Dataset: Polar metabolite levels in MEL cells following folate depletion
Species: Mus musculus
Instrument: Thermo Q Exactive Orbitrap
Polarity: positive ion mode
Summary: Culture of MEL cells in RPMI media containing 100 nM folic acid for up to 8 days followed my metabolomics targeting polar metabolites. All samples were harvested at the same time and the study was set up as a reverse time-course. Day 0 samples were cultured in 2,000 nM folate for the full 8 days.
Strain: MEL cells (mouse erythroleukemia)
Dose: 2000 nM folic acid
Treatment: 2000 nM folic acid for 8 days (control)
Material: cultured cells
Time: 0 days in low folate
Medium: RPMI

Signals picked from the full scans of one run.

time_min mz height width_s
9.20 420.318 1.7e5 39
9.20 239.149 1.6e5 11
9.20 339.345 1.4e5 18
9.20 469.070 1.2e5 13
9.20 289.114 9.4e4 9
9.20 460.269 9.3e4 7
9.20 163.054 9.0e4 11
9.20 372.237 8.0e4 20
9.20 269.211 7.0e4 8
9.20 256.175 6.5e4 9
9.20 259.238 6.4e4 5
9.20 254.995 5.4e4 7
9.22 431.384 1.3e5 18
9.24 184.181 5.1e5 25
9.24 202.180 4.0e5 32
9.24 128.107 3.1e5 25
9.24 768.088 2.5e5 9
9.24 97.991 2.4e5 20
9.24 436.342 1.5e5 15
9.24 470.261 1.4e5 11
9.24 125.071 1.4e5 11
9.24 188.176 1.3e5 9
9.24 524.058 1.3e5 11
9.24 465.106 1.0e5 11
9.24 341.100 1.0e5 7
9.24 384.402 9.7e4 13
9.24 335.063 9.6e4 7
9.24 536.165 9.3e4 7
9.24 432.237 7.8e4 14
9.24 313.175 7.0e4 14
9.24 424.363 6.9e4 7
9.24 433.577 6.0e4 5
9.24 358.233 5.7e4 7
9.24 364.117 5.7e4 9
9.24 254.175 5.3e4 7
9.26 482.405 7.7e4 16
9.28 542.068 8.0e5 11
9.28 136.062 6.5e5 18
9.28 374.130 3.9e5 11
9.28 235.634 3.6e5 14
9.28 119.090 3.3e5 20
9.28 172.116 2.9e5 27
9.28 102.128 2.7e5 29
9.28 339.264 2.5e5 13
9.28 293.145 2.4e5 10
9.28 143.154 2.3e5 18
9.28 82.014 2.1e5 16
9.28 330.139 2.0e5 14
9.28 694.126 1.9e5 16
9.28 208.045 1.9e5 14
9.28 189.123 1.9e5 14
9.28 265.139 1.7e5 8
9.28 146.045 1.6e5 16
9.28 384.548 1.6e5 7
9.28 304.161 1.6e5 9
9.28 690.111 1.5e5 9
9.28 277.199 1.1e5 14
9.28 297.057 9.9e4 21
9.28 387.152 9.2e4 14
9.28 394.352 9.0e4 7
9.28 297.084 8.5e4 7
9.28 365.087 8.4e4 7
9.28 313.143 8.2e4 18
9.28 464.373 7.8e4 7
9.28 321.106 7.3e4 5
9.28 324.217 6.7e4 13
9.28 279.046 6.4e4 9
9.28 354.285 6.3e4 7
9.28 384.149 6.3e4 11
9.28 279.036 6.3e4 7
9.28 314.054 6.0e4 11
9.28 385.726 5.9e4 7
9.28 380.337 5.9e4 7
9.28 290.268 5.5e4 14
9.28 346.124 5.3e4 7
9.30 428.036 2.5e5 13
9.32 88.076 5.9e5 27
9.32 159.149 3.6e5 27
9.32 560.078 3.0e5 11
9.32 73.901 3.0e5 14
9.32 358.164 2.4e5 10
9.32 210.072 2.4e5 7
9.32 130.041 2.2e5 11
9.32 353.120 1.7e5 20
9.32 214.180 1.6e5 20
9.32 708.079 1.5e5 14
9.32 424.571 1.4e5 7
9.32 429.136 1.1e5 7
9.32 441.132 1.1e5 9
9.32 382.115 1.1e5 7
9.32 393.290 9.5e4 16
9.32 277.102 8.6e4 7
9.32 330.264 8.1e4 7
9.32 462.181 7.8e4 14
9.32 309.048 7.1e4 7
9.32 300.217 6.6e4 7
9.32 386.174 6.6e4 7
9.32 311.149 6.1e4 7
9.32 314.147 6.0e4 7
9.32 537.166 5.6e4 7
9.32 311.123 5.2e4 18
9.34 442.128 3.2e5 8
9.36 298.039 7.7e5 8
9.36 147.017 5.8e5 14
9.36 185.032 4.3e5 11
9.36 283.067 4.1e5 15
9.36 848.132 3.8e5 9
9.36 167.154 3.3e5 43
9.36 130.090 2.5e5 18
9.36 182.165 2.4e5 25
9.36 130.000 2.4e5 14
9.36 296.043 2.3e5 15
9.36 348.140 2.2e5 14
9.36 315.128 1.7e5 7
9.36 263.002 1.3e5 7
9.36 415.042 1.2e5 14
9.36 315.114 1.1e5 7
9.36 397.023 1.1e5 7
9.36 488.358 1.0e5 7
9.36 384.078 9.6e4 7
9.36 331.093 9.2e4 9
9.36 336.139 8.8e4 11
9.36 537.088 8.6e4 5
9.36 313.070 8.5e4 7
9.36 389.166 8.2e4 11
9.36 366.065 8.1e4 7
9.36 444.331 7.0e4 9
9.38 345.078 4.4e5 8
9.38 256.013 2.6e5 13
9.38 389.178 2.5e5 12
9.38 385.171 1.8e5 16
9.38 272.172 1.2e5 14
9.39 171.076 6.2e5 14
9.39 278.032 5.2e5 16
9.39 131.047 5.0e5 16
9.39 87.055 3.6e5 9
9.39 250.047 3.1e5 14
9.39 697.144 2.7e5 14
9.39 112.039 2.2e5 14
9.39 439.551 2.1e5 9
9.39 428.084 1.5e5 9
9.39 432.564 1.3e5 7
9.39 434.334 1.2e5 7
9.39 409.182 1.0e5 7
9.39 379.069 9.7e4 7
9.39 415.059 9.5e4 7
9.39 259.092 9.2e4 7
9.39 308.186 9.0e4 7
9.41 506.130 5.8e4 11
9.43 147.135 6.4e5 14
9.43 507.126 6.0e5 8
9.43 147.066 5.9e5 11
9.43 147.089 5.6e5 14
9.43 113.023 4.7e5 9
9.43 146.981 4.4e5 20
9.43 431.562 3.0e5 10
9.43 147.056 2.6e5 9
9.43 130.099 2.6e5 14
9.43 318.025 2.1e5 10
9.43 527.568 1.4e5 7
9.43 523.072 1.4e5 23
9.43 147.049 1.3e5 9
9.43 495.100 1.1e5 7
9.43 396.027 9.4e4 7
9.43 300.201 9.1e4 7
9.43 519.579 8.3e4 7
9.43 374.032 8.3e4 7
9.43 437.188 8.0e4 5
9.45 351.056 1.7e5 17
9.45 417.069 1.4e5 20
9.47 394.078 5.5e5 19
9.47 323.145 4.1e5 14
9.47 126.022 3.7e5 16
9.47 85.028 3.6e5 14
9.47 423.110 2.7e5 8
9.47 191.066 2.3e5 32
9.47 405.143 1.7e5 15
9.47 132.077 1.7e5 9
9.47 158.154 1.5e5 11
9.47 442.089 1.5e5 9
9.47 484.112 1.2e5 11
9.47 440.133 1.1e5 14
9.47 386.093 1.1e5 9
9.47 344.065 1.1e5 7
9.47 411.034 9.9e4 9
9.47 453.030 9.9e4 14
9.47 300.645 9.8e4 7
9.47 344.053 8.6e4 7
9.47 313.012 7.3e4 7
9.47 333.086 7.1e4 7
9.47 271.985 6.8e4 7
9.49 361.183 7.2e5 15
9.49 362.060 5.2e5 23
9.51 133.055 7.8e5 11
9.51 233.077 6.3e5 11
9.51 435.020 3.4e5 16
9.51 266.087 3.0e5 12
9.51 272.043 2.9e5 15
9.51 377.028 2.5e5 23
9.51 430.064 1.9e5 18
9.51 170.096 1.9e5 32
9.51 398.017 1.6e5 11
9.51 385.044 1.6e5 11
9.51 545.092 1.5e5 11
9.51 365.105 1.5e5 11
9.51 456.209 1.5e5 7
9.51 336.064 1.4e5 7
9.51 400.016 1.3e5 7
9.51 304.114 1.2e5 9
9.51 256.176 1.1e5 6
9.51 488.357 1.0e5 7
9.51 440.051 1.0e5 5
9.51 297.039 9.7e4 7
9.51 412.089 9.3e4 7
9.51 418.064 8.1e4 7
9.51 396.094 8.1e4 11
9.51 399.033 7.6e4 9
9.51 271.033 7.3e4 7
9.51 531.563 6.7e4 7
9.51 278.135 6.4e4 7
9.51 390.116 5.9e4 7
9.51 331.151 5.9e4 7
9.51 428.097 5.9e4 7
9.53 368.082 8.0e5 16
9.53 483.109 5.1e5 10
9.53 373.037 2.9e5 16
9.53 360.150 1.6e5 14
9.53 527.081 6.7e4 9
9.55 492.113 6.5e5 17
9.55 416.067 4.2e5 24
9.55 255.058 3.5e5 9
9.55 365.130 2.9e5 7
9.55 331.062 2.1e5 15
9.55 70.029 1.7e5 14
9.55 566.041 1.7e5 11
9.55 393.082 1.7e5 8
9.55 147.029 1.7e5 9
9.55 389.011 1.3e5 11
9.55 335.102 1.3e5 11
9.55 405.118 9.5e4 11
9.55 253.065 9.4e4 11
9.55 279.686 9.0e4 8
9.55 509.070 8.8e4 7
9.55 395.141 8.7e4 7
9.55 441.163 8.4e4 5
9.55 252.144 7.3e4 7
9.55 267.097 6.5e4 5
9.55 258.072 5.6e4 11
9.55 301.186 5.5e4 5
9.55 280.189 5.4e4 7
9.55 461.016 5.2e4 16
9.56 380.088 1.2e5 16
9.58 190.071 7.3e5 11
9.58 177.047 5.1e5 11
9.58 115.039 2.4e5 14
9.58 263.087 2.4e5 11
9.58 133.019 2.2e5 11
9.58 412.138 2.0e5 10
9.58 133.112 1.7e5 9
9.58 460.059 1.5e5 6
9.58 89.107 1.3e5 9
9.58 317.078 1.3e5 12
9.58 407.038 1.1e5 5
9.58 391.193 8.9e4 16
9.58 347.039 8.0e4 5
9.58 419.188 6.8e4 7
9.58 450.994 6.5e4 5
9.58 439.034 6.2e4 7
9.58 344.228 5.5e4 5
9.60 450.104 8.5e4 9
9.62 113.023 7.4e5 14
9.62 111.008 6.0e5 14
9.62 237.006 4.9e5 16
9.62 85.028 4.1e5 11
9.62 368.049 3.9e5 9
9.62 276.040 3.1e5 8
9.62 144.065 2.8e5 18
9.62 406.115 2.7e5 22
9.62 743.085 2.4e5 18
9.62 550.065 2.0e5 16
9.62 376.539 1.7e5 6
9.62 240.048 1.6e5 9
9.62 285.069 1.4e5 10
9.62 375.539 1.0e5 11
9.62 413.038 9.0e4 11
9.62 286.025 8.1e4 7
9.62 471.045 7.7e4 5
9.62 460.132 7.4e4 5
9.64 373.048 1.7e5 9
9.66 307.946 7.1e5 9
9.66 399.013 5.0e5 17
9.66 76.020 4.5e5 14
9.66 482.107 3.2e5 16
9.66 245.059 3.0e5 9
9.66 326.108 2.1e5 12
9.66 333.176 1.8e5 9
9.66 300.092 1.6e5 9
9.66 310.612 1.4e5 10
9.66 279.980 1.1e5 7
9.66 284.079 1.0e5 14
9.66 456.063 9.6e4 11
9.68 377.038 4.1e5 24
9.68 305.599 1.5e5 7
9.68 491.111 7.1e4 7
9.70 162.022 6.9e5 11
9.70 77.022 4.7e5 14
9.70 250.093 4.1e5 9
9.70 180.086 2.8e5 9
9.70 142.032 2.4e5 9
9.70 290.080 2.3e5 9
9.70 309.128 2.3e5 7
9.70 307.083 2.1e5 5
9.70 378.041 2.0e5 9
9.70 372.001 1.3e5 7
9.70 583.162 1.2e5 9
9.70 253.110 1.2e5 7
9.72 291.064 2.6e5 11
9.72 333.076 2.4e5 9
9.72 392.022 1.7e5 27
9.73 506.092 7.3e5 6
9.73 162.076 6.8e5 14
9.73 308.235 5.9e5 7
9.73 522.070 5.3e5 6
9.73 384.114 3.6e5 10
9.73 519.178 2.7e5 6
9.73 313.099 2.5e5 11
9.73 391.181 2.5e5 10
9.73 374.001 1.2e5 5
9.73 297.108 1.1e5 7
9.75 346.046 7.9e5 10
9.75 425.044 6.0e5 14
9.75 370.004 1.2e5 9
9.77 106.050 6.2e5 16
9.77 110.057 5.5e5 16
9.77 367.095 4.1e5 11
9.77 382.074 3.4e5 10
9.77 256.013 2.2e5 11
9.77 291.640 2.2e5 16
9.77 283.059 1.8e5 11
9.77 327.008 1.2e5 7
9.77 363.187 1.1e5 5
9.79 382.087 3.4e5 8
9.79 523.146 1.8e5 9
9.79 477.114 1.4e5 11
9.79 538.071 1.0e5 7
9.79 529.111 8.4e4 9
9.79 420.071 7.7e4 18
9.79 433.204 6.1e4 11
9.81 399.130 7.3e5 9
9.81 263.054 5.4e5 25
9.81 508.110 4.5e5 10
9.81 346.061 4.5e5 16
9.81 494.160 4.1e5 7
9.81 299.100 3.9e5 16
9.81 522.094 3.1e5 7
9.81 345.077 2.9e5 7
9.81 507.114 2.5e5 8
9.81 398.052 1.9e5 7
9.83 545.105 7.8e4 11
9.83 421.111 6.0e4 11
9.85 265.111 6.4e5 35
9.85 71.073 3.8e5 16
9.85 360.117 3.0e5 5
9.85 318.084 2.5e5 9
9.85 445.072 2.1e5 16
9.87 378.123 3.3e5 10
9.87 294.580 6.4e4 9
9.87 378.624 5.7e4 9
9.88 446.068 7.5e5 15
9.88 131.034 5.4e5 11
9.88 286.591 3.4e5 7
9.88 268.584 3.2e5 7
9.88 263.002 2.9e5 7
9.88 269.086 2.6e5 7
9.88 362.039 2.6e5 17
9.88 369.073 2.4e5 11
9.88 297.043 2.3e5 11
9.90 333.060 4.2e5 9
9.90 516.126 1.2e5 14
9.90 319.080 6.8e4 14
9.90 464.135 5.5e4 9
9.92 353.096 5.8e5 12
9.92 263.049 4.5e5 17
9.92 227.033 3.7e5 11
9.92 500.148 3.7e5 14
9.92 480.113 3.3e5 9
9.92 297.588 3.0e5 10
9.92 291.640 2.3e5 17
9.92 546.202 1.9e5 7
9.94 536.163 6.9e4 20
9.96 264.047 6.3e5 16
9.96 395.161 5.5e5 16
9.96 170.042 4.7e5 18
9.96 211.056 4.5e5 9
9.96 345.105 4.5e5 10
9.96 399.250 3.9e5 54
9.96 265.079 2.7e5 8
9.96 405.197 2.4e5 9
9.96 300.201 1.6e5 7
9.96 330.148 1.6e5 13
